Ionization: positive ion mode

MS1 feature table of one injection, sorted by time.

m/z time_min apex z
111.520 6.19 7.8e0 -
130.009 6.20 8.1e0 -
110.515 6.21 5.1e0 -
177.061 6.21 4.1e0 -
112.019 6.22 3.5e1 -
557.168 6.22 2.7e1 -
115.967 6.22 1.5e1 -
201.015 6.22 1.1e1 -
831.337 6.23 2.0e0 -
145.936 6.24 1.4e1 -
102.088 6.26 8.3e0 -
509.135 6.26 8.1e0 -
876.276 6.26 3.0e0 -
100.507 6.27 1.2e1 -
115.079 6.27 6.1e0 -
113.014 6.27 7.1e0 -
153.957 6.27 5.1e0 -
1192.383 6.28 2.0e0 -
112.018 6.29 2.4e1 -
482.326 6.30 5.1e0 -
110.020 6.31 2.1e1 -
179.147 6.31 1.7e1 -
156.969 6.31 1.2e1 -
258.892 6.31 9.1e0 -
257.227 6.31 9.1e0 -
127.972 6.32 7.1e0 -
714.281 6.33 7.1e0 -
124.968 6.33 3.0e0 -
161.138 6.33 8.1e0 -
100.511 6.34 1.4e1 -
112.961 6.35 1.3e1 -
172.001 6.35 1.2e1 -
131.970 6.35 5.1e0 -
102.099 6.36 5.1e0 -
143.034 6.37 4.1e0 -
117.933 6.38 8.1e0 -
158.003 6.38 1.8e1 -
159.967 6.38 1.7e1 -
111.525 6.38 7.1e0 -
112.520 6.38 7.1e0 -
802.245 6.38 6.1e0 -
765.296 6.39 4.1e0 -
873.193 6.40 3.2e1 -
110.017 6.40 1.5e1 -
111.987 6.41 2.1e1 -
803.227 6.42 5.1e0 -
1048.263 6.42 4.1e0 -
241.890 6.43 1.5e1 -
171.991 6.44 1.4e1 -
102.509 6.44 4.8e0 -
101.509 6.44 3.0e0 -
419.096 6.44 1.6e1 -
149.952 6.44 5.1e0 -
1303.190 6.44 3.0e0 -
169.984 6.46 2.4e1 -
115.968 6.46 2.1e1 -
112.017 6.47 3.4e1 -
126.956 6.48 6.1e0 -
119.955 6.49 3.0e0 -
110.020 6.49 1.9e1 -
172.001 6.49 1.2e1 -
154.995 6.50 2.1e1 -
102.036 6.51 5.4e0 -
102.015 6.53 8.5e0 -
130.008 6.53 7.1e0 -
1145.457 6.54 2.0e0 -
201.005 6.55 7.1e0 -
101.511 6.55 4.1e0 -
110.020 6.56 2.3e1 -
156.973 6.56 1.7e1 -
158.006 6.56 1.6e1 -
142.961 6.56 6.1e0 -
102.008 6.56 5.1e0 -
101.511 6.56 4.1e0 -
169.979 6.58 1.5e1 -
139.992 6.58 1.3e1 -
112.520 6.59 4.1e0 -
195.906 6.59 2.0e0 -
145.928 6.60 1.0e1 -
137.961 6.60 5.3e0 -
110.516 6.60 2.0e0 -
102.092 6.61 1.3e1 -
108.962 6.61 2.0e0 -
156.970 6.62 1.5e1 -
130.013 6.62 1.2e1 -
367.263 6.62 3.0e0 -
410.782 6.62 2.0e0 -
182.191 6.64 4.1e0 -
112.965 6.65 1.6e1 -
159.962 6.65 1.3e1 -
138.976 6.65 4.1e0 -
167.973 6.65 2.0e0 -
154.994 6.66 2.2e1 -
115.968 6.66 1.6e1 -
142.974 6.66 6.1e0 -
182.991 6.67 1.5e1 -
113.017 6.67 6.3e0 -
102.091 6.68 7.1e0 -
158.006 6.69 1.4e1 -
102.033 6.71 4.1e0 -
